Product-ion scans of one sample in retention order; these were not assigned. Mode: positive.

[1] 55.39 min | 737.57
Minor: 187.0424. Major: 184.0432; 185.0430; 186.0471.

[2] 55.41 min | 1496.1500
Minor: 748.6411; 750.6479; 774.6726; 776.6756; 918.7021; 1437.1227. Major: 734.6848; 735.6587; 736.6328; 749.6521; 760.7009; 761.6687; 762.6276; 775.6768.

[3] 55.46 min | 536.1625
Minor: 167.0548; 225.0422; 239.0941; 359.0272. Major: 147.0652; 149.0443; 221.0836; 223.0629; 281.0501; 299.0607; 326.9648; 341.0165; 344.9753; 415.0353.

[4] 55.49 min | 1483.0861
Minor: 734.6743; 746.6890; 748.7827; 749.7241; 806.7874; 1117.5408. Major: 716.6660; 718.6861; 747.9097; 750.6061; 766.6837; 768.7898; 780.6693; 949.6467.

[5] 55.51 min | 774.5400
Minor: 91.0536; 93.0692; 95.0848; 105.0693; 119.0851; 131.0850; 133.1008; 186.0770; 198.0882. Major: 184.0727; 185.0762; 292.2989; 385.2724; 390.2751.

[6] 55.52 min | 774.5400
Minor: 184.0539; 633.5860. Major: 385.3120; 390.2920; 756.6677.

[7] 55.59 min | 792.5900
Minor: 526.4029; 605.6146; 606.6099. Major: 184.0694; 607.5880; 651.5795; 734.6326.

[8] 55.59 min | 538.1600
Major: 147.0651; 149.0443; 151.0410; 221.0836; 281.0501; 282.0505; 283.0473; 299.0605; 300.0609; 301.0579; 328.9615; 343.0141; 346.9724; 417.0331.

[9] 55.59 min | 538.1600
Minor: 281.0708; 282.1294; 283.0508. Major: 505.1313; 521.1223.

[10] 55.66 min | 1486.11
Minor: 719.5511; 732.6712; 734.5758; 901.8456; 951.7880; 1126.0024; 1427.1312. Major: 718.6180; 768.7026; 782.6810.

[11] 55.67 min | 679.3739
Minor: 659.9080; 660.9431. Major: 305.2842; 321.9826; 323.2933; 623.4695; 661.7528; 662.3859.

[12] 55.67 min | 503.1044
Minor: 167.0548; 233.1152; 239.0935. Major: 147.0650; 149.0443; 221.0832; 281.0503; 299.0608; 326.9651; 341.0160; 344.9748; 359.0278; 415.0353.

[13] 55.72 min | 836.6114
Minor: 227.1759. Major: 184.0303; 255.1976; 283.2819; 311.2766; 651.5499.

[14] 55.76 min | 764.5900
Minor: 124.9993. Major: 184.0727; 185.0761; 186.0770; 187.0806.

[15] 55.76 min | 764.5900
Minor: 623.5953; 721.6645. Major: 184.0641; 185.0468; 186.0954; 187.0872.

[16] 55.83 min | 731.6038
Minor: 589.6948; 607.5052. Major: 184.0336; 590.5405; 713.6038.

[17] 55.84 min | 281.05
Minor: 125.1266; 149.1083; 181.2216; 221.2806; 225.1729; 253.2554; 267.0093; 268.0990. Major: 150.1011; 151.1006; 205.1078; 206.1443; 207.1426; 263.2581.

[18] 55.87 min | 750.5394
Major: 361.3359; 364.2995; 387.3588; 390.3016; 609.6049; 732.6252.

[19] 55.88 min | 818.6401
Minor: 552.4392; 632.6402. Major: 184.0489; 633.6663; 677.6123; 759.5951; 760.6940.

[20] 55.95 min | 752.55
Major: 361.3064; 362.2835; 363.3194; 364.2922; 365.2771; 366.2776; 387.2996; 388.3340; 389.3640; 390.3397; 391.3043; 392.2929; 611.5977; 734.5648.

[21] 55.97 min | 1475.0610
Major: 364.3439; 390.2072; 638.4418; 706.6676; 707.6155; 724.7039; 725.6294; 750.5565; 751.6178; 761.7678; 768.4806; 769.5299; 782.9812; 901.7875.

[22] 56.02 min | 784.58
Minor: 601.5181; 723.6366. Major: 184.0756; 600.4850; 724.5223; 725.5215.

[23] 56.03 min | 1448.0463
Minor: 361.2985; 706.6004. Major: 364.2379; 583.5294; 724.5696; 946.8145.

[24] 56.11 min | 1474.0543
Major: 364.3698; 387.3467; 512.6519; 613.6541; 706.6793; 724.6309; 742.8076; 744.7504; 750.0000; 750.7227; 768.8109; 782.6713; 1110.8766; 1414.0553.

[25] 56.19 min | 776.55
Minor: 391.1844; 591.5643. Major: 387.2672; 390.2454; 635.5551; 758.5310.

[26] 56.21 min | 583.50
Minor: 203.1824; 267.2005; 277.2925; 285.2260; 287.2924; 425.4784; 471.4405; 491.4862; 509.4801; 547.6036. Major: 269.2524; 279.2587; 527.3716; 565.5692.

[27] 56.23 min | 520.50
Minor: 502.4971; 520.5049. Major: 252.2679; 264.2676; 282.2783.

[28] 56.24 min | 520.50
Minor: 256.3237; 264.9234; 282.3022. Major: 264.3061; 490.5544; 502.5622.

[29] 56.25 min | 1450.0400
Minor: 361.2817; 362.2388; 366.3460; 583.5397; 585.5261; 946.7410. Major: 364.2612; 365.2766; 584.5337; 724.5154; 725.5736; 726.5583; 947.7830; 948.7775.

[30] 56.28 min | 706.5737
Minor: 267.2923. Major: 184.0591; 266.2744.

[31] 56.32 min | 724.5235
Major: 361.3240; 364.2911; 706.6043.

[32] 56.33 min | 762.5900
Major: 184.1121; 185.0760; 186.0619.

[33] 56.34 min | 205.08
Major: 115.9702; 116.9760; 135.1174; 141.9047; 178.7824.

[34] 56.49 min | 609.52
Major: 269.2343; 279.2986; 285.2592; 287.3310; 305.2877; 355.0871; 517.5240; 535.6205; 551.7791; 552.6111; 553.3936; 573.6264; 591.6013; 592.5737.

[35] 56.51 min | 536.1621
Minor: 167.0546; 239.0939. Major: 147.0651; 149.0443; 221.0835; 223.0629; 281.0500; 299.0606; 326.9647; 341.0164; 344.9751; 359.0273; 415.0352.

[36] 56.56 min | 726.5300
Minor: 337.2754; 361.3063; 362.2706; 363.3107; 366.2337; 708.5570. Major: 364.2723; 365.2395; 390.2570; 585.5184.

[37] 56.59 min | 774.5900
Minor: 633.5560; 650.5430; 731.5283; 756.6116. Major: 184.0239; 385.2658; 390.2779; 730.5534.

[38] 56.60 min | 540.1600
Major: 149.0442; 151.0407; 281.0497; 282.0491; 283.0474; 284.0475; 285.0443; 300.0606; 301.0578; 302.0573; 303.0549; 417.0320; 418.0329; 419.0304.

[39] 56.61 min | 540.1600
Minor: 283.0339; 285.0081; 506.1279; 523.8149. Major: 507.0717; 523.0170.

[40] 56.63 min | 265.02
Minor: 95.0849; 109.1003; 135.1169; 248.9877. Major: 265.0190.

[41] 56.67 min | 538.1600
Major: 147.0650; 149.0442; 221.0840; 281.0500; 282.0502; 283.0473; 299.0607; 300.0603; 301.0579; 343.0130; 415.0350; 416.0346; 417.0332; 505.1032.

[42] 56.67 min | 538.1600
Minor: 281.0432; 282.0730; 283.0695. Major: 505.1268; 521.1051.

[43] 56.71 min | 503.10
Minor: 221.0412; 298.9934; 340.9913; 484.4932; 485.5183. Major: 236.2268; 264.2975; 265.2969; 281.0453; 376.3687; 377.3722; 415.0704.

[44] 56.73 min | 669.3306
Minor: 650.5251. Major: 295.2766; 340.0291; 652.2567.

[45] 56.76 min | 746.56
Minor: 603.6332. Major: 184.0357; 604.8251; 605.5561.

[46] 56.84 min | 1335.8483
Major: 628.5247; 782.7221; 786.7766; 790.7383; 796.6971; 798.6897; 810.6232; 811.6670; 947.6205; 1114.6807; 1132.8853; 1298.0046; 1303.8187; 1318.0950.

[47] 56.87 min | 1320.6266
Major: 611.6970; 629.6620; 630.6873; 631.7759; 810.7119; 811.6821; 946.6162; 954.1172; 954.8472; 955.9004; 1038.9293; 1115.9493; 1116.8917; 1117.8826.

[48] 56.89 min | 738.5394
Major: 91.0537; 93.0694; 95.0850; 105.0694; 107.0851; 119.0851; 121.1007; 129.0543; 133.1008; 203.1790; 280.2990; 361.2726; 378.2758; 389.3042.

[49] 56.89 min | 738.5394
Minor: 350.2614; 389.3330; 390.2882. Major: 361.2822; 378.2702; 720.5950.

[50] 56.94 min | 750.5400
Minor: 91.0536; 93.0692; 119.0851; 133.1007; 186.0767; 203.1786; 266.2836; 292.2988. Major: 184.0728; 185.0764; 361.2725; 364.2597; 387.2879; 390.2753.

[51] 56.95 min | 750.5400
Minor: 185.1112; 266.3285; 359.2993; 609.6058. Major: 184.0889; 361.2955; 364.3007; 387.3133; 390.3314; 392.2861; 732.6260.

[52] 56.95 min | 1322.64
Minor: 541.7945; 630.1815; 760.7922. Major: 770.7999; 782.8926; 783.9052; 786.7629; 810.6516; 811.7774; 812.7495; 813.8356; 1119.0161; 1304.0789; 1305.0537.

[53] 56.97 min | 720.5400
Minor: 186.0186; 479.3449. Major: 184.0345; 185.0488; 579.5875.

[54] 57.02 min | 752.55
Minor: 363.3834; 366.3060; 388.3683; 389.3539; 391.2885; 392.2838; 734.6003. Major: 364.2925; 365.2947; 390.3003; 611.5651.

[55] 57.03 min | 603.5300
Minor: 97.1006; 109.1008; 111.1164; 121.1008; 123.1165; 135.1165; 137.1322; 149.1321; 163.1477; 165.1634; 247.2415. Major: 95.0850; 265.2518; 603.5328.

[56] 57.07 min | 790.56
Minor: 120.9655; 164.0078; 187.0806; 605.5481; 627.5330; 747.4922. Major: 184.0728; 185.0764; 186.0771; 649.5148.

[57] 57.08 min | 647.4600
Major: 535.3320; 591.3940; 647.4569.

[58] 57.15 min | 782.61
Minor: 599.5703; 627.7167; 705.6443; 706.6378. Major: 184.0817; 641.6315; 723.5308.

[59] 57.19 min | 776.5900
Minor: 186.0770. Major: 184.0728; 185.0764; 387.2878.

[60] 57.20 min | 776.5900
Minor: 186.0579; 361.2708; 413.2931; 418.2684; 591.6584; 635.5090. Major: 184.0473; 185.0402; 364.3299; 387.2652; 390.2679; 416.3820; 758.5807.

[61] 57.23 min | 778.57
Minor: 95.0849; 97.1004; 111.1155; 124.9988; 187.0806. Major: 184.0725; 185.0760; 186.0768.

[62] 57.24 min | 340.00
Minor: 91.0081; 104.0160; 105.0236; 121.0187; 124.0222; 168.9878; 196.9826; 216.9886; 218.9845; 230.0199; 263.0111. Major: 130.9910; 276.0419; 340.0037.

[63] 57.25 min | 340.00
Minor: 93.0703; 131.0475; 181.1589; 284.1766; 298.3078; 304.3311. Major: 104.1034; 219.0315; 263.0991; 276.0717; 322.3250.

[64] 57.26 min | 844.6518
Minor: 95.0848; 124.9990; 703.5568. Major: 184.0727; 281.2464; 309.2776; 659.5940.

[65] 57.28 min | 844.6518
Minor: 184.0537. Major: 281.2047; 309.2670; 659.5894; 703.6136; 786.6295.

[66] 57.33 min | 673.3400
Minor: 278.2593; 279.3257; 298.2513; 343.0916; 344.0013; 637.7847; 653.7051. Major: 295.3130; 296.3071; 297.2866; 342.0737; 654.8454; 655.6815; 656.3627.

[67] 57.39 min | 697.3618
Minor: 661.6868. Major: 283.2684; 311.3251; 323.3027; 340.1737; 585.6166; 595.6562; 639.5311; 640.5784; 641.4337; 662.5504; 678.4938; 679.5856; 680.4711.

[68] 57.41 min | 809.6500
Major: 184.0786; 749.6064; 750.6349; 791.7893.

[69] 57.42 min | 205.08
Major: 111.0912; 142.8913; 145.0373; 148.9692; 149.1319; 177.0904.

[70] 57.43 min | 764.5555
Minor: 361.2837; 376.3136; 378.9571. Major: 184.0674; 378.2605; 387.2837; 404.2785; 579.5342; 623.5660; 746.6015.

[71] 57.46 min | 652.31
Major: 283.2799; 509.5291; 634.7161; 635.6253.

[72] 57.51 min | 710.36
Major: 266.2749; 267.2539; 283.2417; 297.3201; 311.3286; 563.5283; 585.5964; 586.5766; 653.5611; 654.6178; 675.6387; 691.7411; 692.6013; 693.6282.

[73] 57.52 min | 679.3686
Minor: 305.3229; 660.6437. Major: 322.0165; 323.3175; 623.4058; 662.2853.

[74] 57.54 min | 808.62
Minor: 653.6457; 750.6380. Major: 184.0635; 625.5975; 667.6524; 749.5696.

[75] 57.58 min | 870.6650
Minor: 311.3498; 811.8430; 853.8602. Major: 184.0898; 685.6841; 729.6785; 812.7253; 852.8754.

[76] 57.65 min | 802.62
Minor: 186.0289; 413.3848; 416.2549; 442.3115; 784.7250. Major: 184.0707; 185.0629; 390.2650.

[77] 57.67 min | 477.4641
Major: 95.0849; 97.1006; 109.1007; 111.1163; 113.0592; 123.1164; 137.1321; 151.1476; 165.1268; 165.1632; 179.1791; 183.1375; 459.4547; 477.4586.

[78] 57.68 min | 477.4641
Minor: 267.1878. Major: 281.2510; 295.2525; 309.2704; 323.2724; 337.3055; 351.3401; 365.2824; 379.3284; 393.3664; 407.3513; 421.3409; 441.4781; 459.4299.

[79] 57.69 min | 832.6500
Minor: 269.2325; 747.7886; 814.7217; 815.7667. Major: 184.0220; 309.2745; 647.6425; 649.5740; 691.5958; 773.6034; 774.6867; 789.5961.

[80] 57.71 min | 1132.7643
Minor: 309.3764; 610.7407; 721.7661; 807.9405; 808.7872; 970.0179; 1115.5955. Major: 628.6523; 646.6958; 720.7199; 790.7619; 952.8301; 970.8133; 1114.8344.

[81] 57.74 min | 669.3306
Minor: 649.9869; 650.8666. Major: 295.2744; 340.0304; 652.2565.

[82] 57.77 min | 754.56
Minor: 95.0849; 121.1006; 184.0728; 266.2832; 267.2867; 363.2884; 366.2655; 613.5549. Major: 364.2670; 365.2650; 389.3039; 390.3071; 391.3102.

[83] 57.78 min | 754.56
Minor: 266.3299; 267.2942; 735.6858. Major: 364.3599; 365.2939; 366.2775; 389.3781; 390.3313; 391.3235; 392.3209; 613.6135; 736.6534.

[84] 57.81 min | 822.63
Minor: 185.0476; 639.5800; 680.6985. Major: 184.0667; 681.6431; 763.5585.

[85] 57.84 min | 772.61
Minor: 186.0517; 629.6627; 630.6774. Major: 184.0699; 185.0726; 631.6480.

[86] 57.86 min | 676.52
Minor: 392.2933. Major: 313.2623; 364.2570; 658.5719.

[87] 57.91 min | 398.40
Major: 338.3771.

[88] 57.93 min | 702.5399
Minor: 390.9424. Major: 313.3445; 339.3505; 364.3061; 390.3070; 684.6434.

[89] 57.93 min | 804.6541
Minor: 124.9993; 187.0803. Major: 184.0727; 185.0762; 186.0769.

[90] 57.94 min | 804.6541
Minor: 185.0887; 391.3006; 416.3717; 418.3563; 444.4327; 605.6417; 745.5520; 761.6256; 787.8615. Major: 184.1619; 619.6257; 663.6783; 746.7305; 786.7969.

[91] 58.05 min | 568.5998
Minor: 532.6440. Major: 550.6752; 551.6409.

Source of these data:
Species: Homo sapiens
Acquired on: LTQ Orbitrap Velos
Sample: method: lipidomics, positive mode, HSS T3 column, LTQ Orbitrap Velos; extract: MPLEx chloroform phase (lipids); material: primary human microvascular endothelial cells; treatment: mock infection; time: 24 h
Project: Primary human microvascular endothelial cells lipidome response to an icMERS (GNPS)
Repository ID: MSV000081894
